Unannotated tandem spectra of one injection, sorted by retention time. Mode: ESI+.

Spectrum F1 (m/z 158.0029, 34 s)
- 78.997,8
- 84.960,3
- 97.008,41
- 106.992,45
- 111.968,2
- 116.962,2
- 123.955,2
- 125.002,100
- 130.008,2
- 130.017,5
- 134.972,3
- 148.018,3
- 158.003,2

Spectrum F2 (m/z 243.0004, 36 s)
- 84.081,2
- 90.977,5
- 97.008,5
- 106.951,100
- 112.087,3
- 120.023,3
- 130.008,13
- 148.018,19
- 174.938,6
- 200.074,2
- 202.069,5
- 219.984,5

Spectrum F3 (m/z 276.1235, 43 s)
- 81.034,1
- 84.045,2
- 84.081,1
- 98.060,1
- 102.055,3
- 115.075,2
- 116.071,1
- 121.088,1
- 126.055,1
- 128.070,1
- 136.076,1
- 138.055,3
- 144.066,1
- 144.102,1
- 158.097,1
- 162.076,1
- 168.065,1
- 172.112,1
- 186.127,1
- 200.085,2
- 202.086,1
- 203.094,1
- 212.071,1
- 212.107,1
- 214.121,1
- 216.103,1
- 216.123,11
- 217.111,1
- 230.117,2
- 232.108,2
- 232.135,1
- 232.146,1
- 240.102,1
- 252.947,1
- 258.110,3
- 276.125,100

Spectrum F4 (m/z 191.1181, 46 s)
- 105.963,100
- 120.066,2
- 123.973,2
- 128.951,3
- 146.961,3
- 149.953,25
- 167.963,25
- 191.118,44

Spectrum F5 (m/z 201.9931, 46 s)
- 78.997,11
- 84.960,3
- 97.008,72
- 97.991,2
- 102.013,2
- 116.002,2
- 118.880,2
- 120.024,29
- 123.068,3
- 125.002,3
- 130.008,55
- 133.017,2
- 139.062,3
- 142.086,2
- 148.018,100
- 150.981,3
- 161.013,3
- 168.992,3
- 171.035,3
- 178.988,3
- 179.023,2

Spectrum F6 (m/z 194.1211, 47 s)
- 78.985,1
- 82.933,2
- 96.995,21
- 107.960,1
- 108.961,2
- 115.006,2
- 118.954,1
- 122.019,1
- 130.016,1
- 130.050,1
- 141.970,6
- 142.978,4
- 147.957,1
- 152.951,1
- 156.957,1
- 170.973,10
- 176.110,10
- 194.120,100

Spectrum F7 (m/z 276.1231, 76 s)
- 84.045,8
- 96.044,4
- 98.060,6
- 102.055,9
- 109.028,3
- 115.075,4
- 116.071,3
- 126.055,18
- 138.055,100
- 144.065,20
- 162.076,3
- 168.065,15
- 186.076,12
- 216.123,31
- 230.117,2
- 232.108,3
- 232.149,2
- 258.113,3
- 258.134,2
- 276.125,87

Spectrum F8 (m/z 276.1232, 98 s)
- 84.045,2
- 84.081,1
- 96.044,2
- 98.060,2
- 99.044,1
- 102.055,1
- 109.028,1
- 112.076,1
- 115.076,1
- 126.055,6
- 138.055,33
- 144.066,7
- 144.102,2
- 168.066,6
- 172.112,1
- 173.128,1
- 186.076,4
- 186.127,1
- 202.086,1
- 214.123,1
- 216.102,2
- 216.123,3
- 230.116,3
- 231.077,1
- 231.114,1
- 232.109,2
- 232.131,1
- 232.147,2
- 241.071,1
- 248.130,1
- 258.087,2
- 258.115,3
- 258.152,1
- 259.077,1
- 259.109,1
- 276.125,100

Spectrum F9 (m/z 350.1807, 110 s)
- 84.081,1
- 85.028,2
- 87.044,7
- 100.112,3
- 109.065,2
- 110.060,1
- 114.055,1
- 115.039,5
- 136.076,2
- 138.055,2
- 142.086,1
- 144.102,12
- 146.165,2
- 164.070,2
- 167.069,2
- 167.082,1
- 171.066,1
- 189.076,2
- 225.075,1
- 230.186,2
- 236.149,26
- 253.118,2
- 266.146,2
- 286.112,1
- 288.160,1
- 304.124,2
- 305.117,2
- 306.136,1
- 306.181,2
- 314.107,1
- 332.082,2
- 332.120,4
- 332.169,24
- 333.107,3
- 333.149,3
- 350.176,100

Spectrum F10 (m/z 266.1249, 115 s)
- 81.034,2
- 136.062,2
- 138.091,2
- 150.078,9
- 162.091,2
- 166.086,2
- 167.081,2
- 174.055,2
- 176.070,2
- 177.139,2
- 178.086,3
- 188.057,3
- 192.102,2
- 193.097,2
- 194.049,8
- 202.086,2
- 204.102,2
- 204.139,2
- 205.096,23
- 206.082,2
- 206.103,15
- 207.075,16
- 220.097,3
- 220.119,10
- 221.091,9
- 221.128,3
- 222.098,34
- 222.163,3
- 230.082,2
- 230.103,4
- 248.016,3
- 248.093,4
- 248.113,46
- 249.085,2
- 249.123,5
- 266.121,100

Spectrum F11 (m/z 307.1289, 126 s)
- 84.081,1
- 99.044,1
- 116.071,1
- 127.050,1
- 175.087,3
- 176.070,1
- 177.102,1
- 193.097,1
- 202.087,1
- 205.098,1
- 217.098,2
- 217.134,1
- 219.113,1
- 221.092,1
- 229.098,2
- 233.093,1
- 235.143,1
- 243.112,2
- 245.092,1
- 245.128,2
- 247.070,1
- 247.107,2
- 261.087,1
- 261.124,4
- 262.119,1
- 263.140,4
- 271.108,2
- 275.100,1
- 279.139,1
- 289.040,1
- 289.082,3
- 289.119,15
- 289.155,2
- 290.107,2
- 290.147,1
- 307.131,100

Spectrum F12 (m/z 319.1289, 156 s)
- 83.049,1
- 84.081,2
- 86.096,1
- 95.049,1
- 98.060,1
- 109.065,1
- 111.044,1
- 126.055,1
- 167.082,1
- 213.103,1
- 229.135,1
- 241.098,2
- 242.105,1
- 245.093,1
- 255.077,1
- 255.111,1
- 257.091,1
- 257.130,2
- 257.165,1
- 259.109,2
- 273.087,1
- 273.124,4
- 274.121,1
- 275.103,2
- 275.141,3
- 275.182,1
- 277.120,1
- 283.069,1
- 283.108,2
- 287.104,2
- 291.101,1
- 291.138,1
- 301.083,3
- 301.118,25
- 301.155,3
- 319.131,100

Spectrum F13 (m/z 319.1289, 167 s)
- 86.096,1
- 98.060,1
- 99.044,1
- 130.086,1
- 139.087,1
- 201.139,2
- 202.123,1
- 211.123,1
- 213.102,1
- 229.097,1
- 229.134,18
- 230.117,4
- 231.115,2
- 233.093,1
- 239.118,4
- 241.098,2
- 245.094,2
- 255.114,2
- 257.095,1
- 257.128,25
- 259.110,2
- 273.086,2
- 273.125,3
- 273.161,1
- 274.112,1
- 275.105,1
- 275.139,19
- 283.108,3
- 287.104,2
- 291.136,1
- 301.082,4
- 301.119,21
- 301.156,4
- 302.109,1
- 302.141,2
- 319.131,100

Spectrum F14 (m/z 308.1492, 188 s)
- 84.081,2
- 86.096,2
- 120.081,2
- 124.039,8
- 124.076,2
- 138.055,5
- 150.055,8
- 152.070,3
- 162.055,2
- 164.070,2
- 176.070,2
- 190.086,2
- 192.101,3
- 202.085,2
- 204.102,2
- 216.102,4
- 218.117,3
- 230.081,2
- 230.118,2
- 244.097,2
- 244.133,24
- 247.144,11
- 254.117,3
- 262.109,4
- 262.142,6
- 262.176,3
- 263.105,2
- 263.139,2
- 272.094,2
- 272.129,10
- 290.106,10
- 290.139,59
- 290.176,3
- 291.097,2
- 291.134,3
- 308.152,100

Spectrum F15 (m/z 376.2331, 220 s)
- 81.070,3
- 95.085,7
- 100.076,2
- 123.080,2
- 144.102,13
- 162.113,2
- 236.149,91
- 340.212,9
- 358.129,3
- 358.174,3
- 358.222,54
- 376.235,100

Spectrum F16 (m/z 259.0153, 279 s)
- 184.099,2
- 199.123,2
- 212.094,1
- 213.983,1
- 227.118,44
- 259.015,100

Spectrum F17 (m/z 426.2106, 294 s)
- 113.071,5
- 141.066,100
- 159.077,3
- 170.092,2
- 269.124,42
- 281.121,2
- 299.135,17
- 345.133,4
- 345.171,2
- 363.144,4
- 373.128,4
- 373.166,3
- 391.139,7
- 391.178,3
- 409.187,20

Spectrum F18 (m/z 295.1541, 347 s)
- 83.049,13
- 93.070,16
- 95.049,20
- 95.086,15
- 97.065,16
- 99.044,16
- 107.086,19
- 109.065,23
- 109.101,14
- 119.086,15
- 121.065,14
- 123.080,18
- 133.101,15
- 135.080,15
- 149.096,14
- 151.075,19
- 161.096,14
- 165.127,29
- 171.117,14
- 175.112,14
- 189.091,15
- 189.127,24
- 193.086,17
- 203.107,14
- 207.138,14
- 213.127,13
- 217.122,35
- 221.081,14
- 231.138,41
- 235.132,22
- 249.149,33
- 250.098,17
- 259.133,37
- 277.107,16
- 277.143,68
- 295.152,100

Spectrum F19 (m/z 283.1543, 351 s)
- 81.070,10
- 83.086,19
- 93.070,10
- 95.049,9
- 107.086,18
- 109.065,9
- 109.101,31
- 111.044,10
- 111.080,59
- 113.060,12
- 115.039,16
- 119.086,9
- 123.080,9
- 125.096,17
- 127.112,43
- 133.101,9
- 139.039,25
- 145.101,9
- 149.096,9
- 153.091,15
- 159.117,10
- 169.122,33
- 170.096,17
- 177.128,9
- 179.107,9
- 187.112,9
- 191.107,10
- 201.128,9
- 205.122,16
- 219.138,18
- 223.133,63
- 226.074,11
- 237.148,27
- 241.097,35
- 247.133,18
- 265.144,100

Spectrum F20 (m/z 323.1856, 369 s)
- 93.070,36
- 95.049,51
- 95.086,43
- 97.065,40
- 99.044,56
- 105.070,34
- 107.086,45
- 109.065,94
- 109.101,48
- 111.080,36
- 119.086,45
- 121.101,36
- 123.080,49
- 133.101,34
- 135.080,39
- 137.060,91
- 147.080,39
- 149.096,34
- 151.075,50
- 157.101,33
- 161.096,42
- 163.112,33
- 165.091,54
- 171.117,34
- 175.112,40
- 189.127,38
- 217.122,43
- 231.139,33
- 245.154,32
- 249.148,32
- 259.133,42
- 263.127,34
- 287.164,56
- 291.160,36
- 305.173,67
- 308.079,100

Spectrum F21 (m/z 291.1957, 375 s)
- 83.049,19
- 87.044,27
- 93.070,20
- 95.049,48
- 95.086,24
- 97.065,25
- 99.044,96
- 101.060,34
- 107.086,36
- 109.065,30
- 109.101,22
- 119.071,21
- 119.085,25
- 121.101,40
- 133.101,32
- 135.080,28
- 137.096,65
- 145.101,27
- 149.096,24
- 153.091,19
- 157.101,24
- 159.081,34
- 163.112,100
- 171.117,26
- 173.133,28
- 175.112,21
- 189.127,32
- 191.143,28
- 199.112,22
- 215.143,35
- 231.174,20
- 233.154,24
- 255.175,28
- 273.115,23
- 273.150,21
- 273.185,60

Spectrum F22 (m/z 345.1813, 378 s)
- 81.070,3
- 87.044,10
- 95.086,4
- 105.070,3
- 107.086,3
- 109.101,3
- 119.085,4
- 123.024,71
- 123.080,3
- 175.087,4
- 205.016,10
- 214.123,10
- 229.100,4
- 229.136,5
- 242.119,10
- 244.121,8
- 248.075,22
- 254.037,5
- 255.151,7
- 256.033,16
- 257.129,28
- 259.144,40
- 274.043,6
- 281.152,3
- 283.043,100
- 284.051,36
- 285.151,3
- 292.064,4
- 299.091,3
- 299.164,5
- 301.054,76
- 309.155,4
- 327.033,39
- 327.124,6
- 327.165,11
- 345.178,42

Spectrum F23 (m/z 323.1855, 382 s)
- 81.070,21
- 93.070,20
- 95.049,31
- 95.086,26
- 97.065,30
- 99.044,37
- 107.086,28
- 109.065,47
- 109.101,43
- 111.080,27
- 115.075,23
- 119.085,34
- 121.101,25
- 123.080,31
- 133.101,24
- 135.080,21
- 137.060,45
- 137.096,19
- 145.101,22
- 147.080,20
- 149.096,22
- 151.075,40
- 157.101,20
- 161.096,24
- 165.091,22
- 175.112,21
- 203.107,19
- 231.138,22
- 235.132,20
- 249.148,21
- 259.133,22
- 259.169,19
- 287.164,38
- 305.139,30
- 305.175,48
- 323.181,100

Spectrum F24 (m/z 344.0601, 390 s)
- 81.070,7
- 93.070,7
- 95.049,10
- 95.085,9
- 99.044,12
- 105.070,7
- 107.086,10
- 109.065,8
- 109.101,10
- 119.086,8
- 121.101,8
- 123.024,16
- 123.080,7
- 133.101,7
- 139.075,7
- 149.096,6
- 151.075,6
- 153.091,7
- 163.112,6
- 165.091,7
- 179.107,7
- 198.112,12
- 263.164,7
- 273.149,8
- 273.185,9
- 277.144,8
- 283.044,20
- 291.159,13
- 291.195,10
- 309.133,8
- 309.170,16
- 312.217,20
- 326.049,9
- 326.141,12
- 326.178,6
- 344.060,100

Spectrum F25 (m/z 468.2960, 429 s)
- 81.070,44
- 93.070,50
- 95.049,56
- 95.086,45
- 97.065,66
- 99.044,43
- 105.070,64
- 107.085,68
- 109.065,69
- 119.085,60
- 121.101,54
- 123.080,58
- 133.101,56
- 135.080,51
- 139.075,43
- 145.101,42
- 149.096,60
- 151.075,42
- 157.101,52
- 161.096,42
- 165.091,59
- 171.117,58
- 191.106,54
- 226.108,66
- 257.154,43
- 297.185,45
- 299.164,44
- 317.176,58
- 357.207,59
- 387.177,50
- 415.164,50
- 415.218,45
- 419.247,52
- 433.178,100
- 451.194,52
- 468.292,60

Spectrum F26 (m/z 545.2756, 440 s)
- 212.107,4
- 228.089,5
- 229.098,10
- 229.133,24
- 242.105,3
- 257.128,100

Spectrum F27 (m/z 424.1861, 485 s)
- 81.070,6
- 93.070,7
- 95.049,6
- 95.086,6
- 107.085,7
- 109.065,7
- 109.101,6
- 119.086,6
- 121.101,7
- 123.081,5
- 133.101,6
- 135.080,6
- 137.096,5
- 145.101,6
- 147.081,5
- 147.117,5
- 149.096,7
- 157.101,5
- 159.117,5
- 163.112,5
- 165.091,6
- 301.116,10
- 329.174,7
- 343.189,8
- 351.158,5
- 361.204,8
- 371.183,9
- 379.197,6
- 382.175,5
- 383.183,6
- 389.193,16
- 389.234,5
- 406.170,6
- 407.153,5
- 407.212,10
- 424.185,100

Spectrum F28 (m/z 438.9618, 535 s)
- 81.070,2
- 93.070,2
- 95.049,2
- 95.086,3
- 105.070,3
- 107.086,3
- 109.065,2
- 109.101,3
- 119.086,3
- 121.101,3
- 123.080,2
- 133.101,2
- 135.080,2
- 145.101,3
- 159.117,2
- 240.954,12
- 254.969,2
- 335.938,2
- 352.964,7
- 369.943,29
- 371.938,100
- 398.949,10
- 418.955,51
- 438.962,11

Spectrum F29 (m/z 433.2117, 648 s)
- 79.054,32
- 81.070,97
- 83.086,40
- 85.065,43
- 93.070,51
- 95.049,42
- 95.085,99
- 97.101,33
- 105.070,75
- 107.085,92
- 109.065,50
- 109.101,100
- 111.081,35
- 119.085,73
- 121.101,61
- 123.080,45
- 123.117,50
- 125.096,47
- 131.086,44
- 133.101,66
- 135.080,44
- 135.117,50
- 145.101,57
- 147.117,55
- 149.096,38
- 149.133,41
- 151.112,37
- 157.101,40
- 159.117,47
- 161.096,38
- 161.132,57
- 165.128,49
- 171.117,33
- 173.132,33
- 175.112,32
- 415.322,49

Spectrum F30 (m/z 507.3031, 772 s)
- 97.028,95
- 104.968,4
- 122.978,2
- 163.010,2
- 164.989,7
- 195.000,29
- 219.000,4
- 237.011,15
- 267.193,3
- 507.302,100

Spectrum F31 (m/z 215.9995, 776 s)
- 87.977,100
- 134.071,3
- 173.989,61
- 174.103,3
- 175.098,4

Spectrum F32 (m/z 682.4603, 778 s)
- 327.080,5
- 367.110,8
- 383.141,5
- 423.172,21
- 439.203,7
- 441.183,3
- 479.235,41
- 495.264,4
- 497.246,21
- 535.297,50
- 553.308,16
- 591.360,84
- 609.371,16
- 647.422,100
- 665.433,8

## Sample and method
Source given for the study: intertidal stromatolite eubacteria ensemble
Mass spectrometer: Q Exactive
Preparation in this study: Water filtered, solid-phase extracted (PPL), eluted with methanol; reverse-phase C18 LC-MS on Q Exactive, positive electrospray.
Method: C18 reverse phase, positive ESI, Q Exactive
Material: pool water (dissolved organic matter)
Setting: stromatolite barrage pool
Extract: methanol (100%)
Site: S8
Project: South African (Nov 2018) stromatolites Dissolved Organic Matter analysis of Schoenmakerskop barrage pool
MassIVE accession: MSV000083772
